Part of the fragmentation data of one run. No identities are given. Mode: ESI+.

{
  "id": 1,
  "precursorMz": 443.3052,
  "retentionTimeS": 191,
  "ms2": [[309.2057,0.55],[323.2279,1.00],[383.2470,0.24],[383.2799,0.15]]
}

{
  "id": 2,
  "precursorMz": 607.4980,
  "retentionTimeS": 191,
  "ms2": [[323.2304,1.00],[607.4953,0.98]]
}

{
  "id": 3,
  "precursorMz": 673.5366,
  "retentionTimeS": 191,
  "ms2": [[329.2457,1.00],[367.2723,0.17],[367.2958,0.12],[389.2711,0.21],[532.4130,0.07],[613.5048,0.16],[673.5352,0.69]]
}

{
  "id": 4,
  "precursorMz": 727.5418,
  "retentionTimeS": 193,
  "ms2": [[309.2051,0.13],[309.2143,0.10],[323.2234,0.20],[337.1075,0.08],[383.2570,0.05],[443.2606,0.03],[443.2686,0.14],[443.2903,0.03],[607.4785,0.14],[607.5079,0.33],[667.5236,1.00],[727.5392,0.16]]
}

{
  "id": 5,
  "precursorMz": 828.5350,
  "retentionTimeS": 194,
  "ms2": [[184.0741,0.07],[421.2743,0.03],[438.3031,0.03],[443.2591,0.12],[708.4816,0.07],[828.5430,1.00]]
}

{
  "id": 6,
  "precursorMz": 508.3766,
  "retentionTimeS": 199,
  "ms2": [[88.0751,0.02],[88.1130,0.41],[191.1179,0.05],[299.9599,0.03],[491.2714,0.02],[508.3803,1.00]]
}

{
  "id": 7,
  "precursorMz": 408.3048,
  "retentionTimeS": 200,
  "ms2": [[113.1317,0.04],[149.0233,0.49],[167.0346,0.13],[221.1704,0.04],[261.1497,0.09],[279.1597,0.17],[296.9226,0.02],[356.9467,0.02],[391.2859,1.00],[391.3440,0.06]]
}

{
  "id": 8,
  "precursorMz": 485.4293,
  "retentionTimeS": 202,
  "ms2": [[100.1096,0.08],[102.1271,0.33],[112.9268,0.39],[260.9655,0.52],[303.0045,0.14],[321.0064,0.29],[364.9773,0.62],[425.0815,0.17],[425.1894,1.00],[485.4331,0.53]]
}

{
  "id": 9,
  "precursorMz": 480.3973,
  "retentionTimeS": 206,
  "ms2": [[88.1127,0.40],[89.1122,0.03],[89.1185,0.13],[480.3980,1.00]]
}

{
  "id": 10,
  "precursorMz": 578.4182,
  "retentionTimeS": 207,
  "ms2": [[184.0659,0.05],[560.4846,0.04],[578.4130,1.00]]
}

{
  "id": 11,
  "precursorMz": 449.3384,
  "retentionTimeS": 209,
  "ms2": [[59.0622,0.29],[282.9593,0.02],[449.3360,1.00]]
}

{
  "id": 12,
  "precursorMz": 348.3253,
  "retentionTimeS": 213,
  "ms2": [[80.9774,0.06],[98.9834,0.42],[100.1109,0.04],[113.0606,0.07],[174.9936,0.27],[176.9869,0.22],[178.9888,0.04],[183.9958,0.04],[199.0597,0.02],[243.9597,0.12],[252.9957,0.29],[254.9971,0.13],[331.0005,1.00],[331.2523,0.03]]
}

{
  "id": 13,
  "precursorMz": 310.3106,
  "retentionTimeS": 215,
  "ms2": [[166.1265,0.05],[227.1783,0.11],[310.3150,1.00]]
}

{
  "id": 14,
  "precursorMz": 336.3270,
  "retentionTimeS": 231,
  "ms2": [[125.0977,0.08],[205.1967,0.03],[207.2073,0.03],[301.2892,0.12],[319.2968,0.32],[336.3248,1.00]]
}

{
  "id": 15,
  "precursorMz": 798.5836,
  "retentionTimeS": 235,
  "ms2": [[149.0235,0.11],[167.0346,0.04],[184.0723,0.11],[261.1451,0.04],[279.1601,0.07],[391.2858,1.00],[408.3163,0.04],[780.5551,0.68]]
}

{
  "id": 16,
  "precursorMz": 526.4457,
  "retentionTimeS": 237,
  "ms2": [[88.1132,0.34],[184.0738,0.03],[278.1854,0.03],[509.3911,0.05],[526.4483,1.00]]
}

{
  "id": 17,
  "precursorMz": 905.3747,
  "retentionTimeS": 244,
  "ms2": [[769.3013,0.03],[770.3052,0.05],[810.3392,0.05],[885.3743,0.14],[886.3790,0.10],[887.3760,0.18],[888.3793,1.00]]
}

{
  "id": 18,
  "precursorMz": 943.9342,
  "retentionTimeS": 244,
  "ms2": [[59.0632,0.26],[767.2950,0.22],[769.3007,0.06],[807.3232,0.09],[885.3742,1.00],[886.3500,0.29],[886.3825,0.35],[886.4155,0.09],[902.4050,0.07],[903.4056,0.14],[905.3286,0.16],[905.3577,0.10],[943.9227,0.07]]
}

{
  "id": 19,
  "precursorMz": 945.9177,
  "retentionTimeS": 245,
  "ms2": [[59.0638,0.20],[555.4424,0.09],[885.3823,0.08],[886.3768,0.48],[886.4030,0.08],[887.3783,0.03],[905.8448,0.14],[907.3045,0.09],[907.3599,1.00],[908.3409,0.30],[908.3815,0.10],[937.3256,0.03],[945.9120,0.26]]
}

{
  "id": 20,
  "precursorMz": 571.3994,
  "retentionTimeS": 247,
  "ms2": [[301.1320,0.04],[413.2567,0.07],[413.2732,0.22],[509.2484,0.02],[518.4504,0.04],[554.4841,0.04],[571.3983,1.00]]
}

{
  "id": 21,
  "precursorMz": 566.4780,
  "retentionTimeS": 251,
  "ms2": [[88.1137,0.20],[369.3492,0.20],[479.3716,0.01],[548.3732,0.11],[566.4776,1.00]]
}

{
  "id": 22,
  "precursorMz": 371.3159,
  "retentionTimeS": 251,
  "ms2": [[59.0628,0.17],[129.0572,0.94],[147.0640,0.05],[259.1911,0.29],[371.3117,1.00]]
}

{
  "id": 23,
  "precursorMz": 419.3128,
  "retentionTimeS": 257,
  "ms2": [[59.0671,0.12],[85.1015,0.07],[89.1231,0.22],[127.1499,0.48],[128.9525,0.09],[132.8904,0.45],[149.0199,0.57],[150.9005,0.10],[256.9322,0.25],[256.9672,1.00],[256.9966,0.12],[293.1749,0.13],[314.9902,0.42],[340.9535,0.43],[358.9611,0.22],[358.9854,0.44]]
}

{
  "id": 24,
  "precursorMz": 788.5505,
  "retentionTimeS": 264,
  "ms2": [[184.0735,0.14],[313.2450,0.02],[398.2311,0.02],[513.3416,0.01],[728.4178,0.01],[744.4027,0.02],[770.5452,0.08],[770.6015,0.01],[788.5459,1.00]]
}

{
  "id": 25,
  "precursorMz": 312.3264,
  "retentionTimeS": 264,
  "ms2": [[295.1935,0.05],[312.3259,1.00]]
}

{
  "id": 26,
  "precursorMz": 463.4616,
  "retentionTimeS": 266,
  "ms2": [[88.1123,0.04],[342.0147,0.04],[390.3712,0.02],[445.3843,0.09],[463.4674,1.00]]
}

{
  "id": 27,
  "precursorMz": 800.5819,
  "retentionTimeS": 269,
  "ms2": [[184.0736,0.18],[185.0770,0.03],[391.2908,0.02],[392.2906,0.03],[393.2963,0.03],[781.5570,0.05],[782.5114,0.03],[782.5687,1.00],[800.5740,0.80]]
}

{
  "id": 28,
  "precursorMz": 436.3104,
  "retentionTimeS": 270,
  "ms2": [[149.0201,0.06],[149.0301,0.04],[376.2844,0.31],[391.2827,0.25],[436.3109,1.00]]
}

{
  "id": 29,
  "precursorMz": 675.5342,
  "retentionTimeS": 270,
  "ms2": [[124.9999,0.07],[184.0746,0.20],[185.0691,0.06],[186.0781,0.07],[303.3042,0.02],[321.3059,0.26],[338.3427,1.00],[675.5336,0.63]]
}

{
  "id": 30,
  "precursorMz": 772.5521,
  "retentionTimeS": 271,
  "ms2": [[184.0719,0.11],[772.5468,1.00]]
}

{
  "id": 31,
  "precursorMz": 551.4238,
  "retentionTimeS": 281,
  "ms2": [[491.2549,0.14],[551.4280,1.00]]
}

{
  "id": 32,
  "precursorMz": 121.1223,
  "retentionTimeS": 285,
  "ms2": [[61.0678,1.00],[65.0435,0.05],[79.0785,0.06],[93.0316,0.15],[121.1235,0.35]]
}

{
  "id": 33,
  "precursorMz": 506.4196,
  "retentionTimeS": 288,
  "ms2": [[88.1137,0.42],[116.1467,0.96],[506.4257,1.00]]
}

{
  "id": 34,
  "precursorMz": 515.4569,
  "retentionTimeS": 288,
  "ms2": [[123.1121,0.02],[442.3676,0.05],[515.4572,1.00]]
}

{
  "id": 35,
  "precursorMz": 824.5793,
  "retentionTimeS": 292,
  "ms2": [[184.0733,0.15],[185.0763,0.02],[641.5098,0.04],[765.4971,0.02],[806.5679,0.69],[824.5757,1.00]]
}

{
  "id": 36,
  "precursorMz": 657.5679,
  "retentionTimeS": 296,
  "ms2": [[100.1103,0.04],[558.4316,0.07],[558.4621,0.24],[558.4865,0.07],[657.5710,1.00]]
}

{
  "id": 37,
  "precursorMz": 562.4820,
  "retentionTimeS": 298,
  "ms2": [[100.1110,0.12],[562.4832,1.00]]
}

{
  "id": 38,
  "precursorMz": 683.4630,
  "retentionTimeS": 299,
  "ms2": [[59.0620,0.04],[545.2880,0.67],[623.3203,0.96],[683.4542,1.00]]
}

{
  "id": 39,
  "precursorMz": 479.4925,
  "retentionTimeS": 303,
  "ms2": [[88.0750,0.07],[88.1138,1.00],[89.1178,0.34],[479.4862,0.03]]
}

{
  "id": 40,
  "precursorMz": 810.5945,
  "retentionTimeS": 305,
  "ms2": [[184.0736,0.66],[514.4675,0.24],[750.4652,0.62],[750.5106,0.28],[752.5154,0.81],[774.5319,0.07],[792.5992,1.00]]
}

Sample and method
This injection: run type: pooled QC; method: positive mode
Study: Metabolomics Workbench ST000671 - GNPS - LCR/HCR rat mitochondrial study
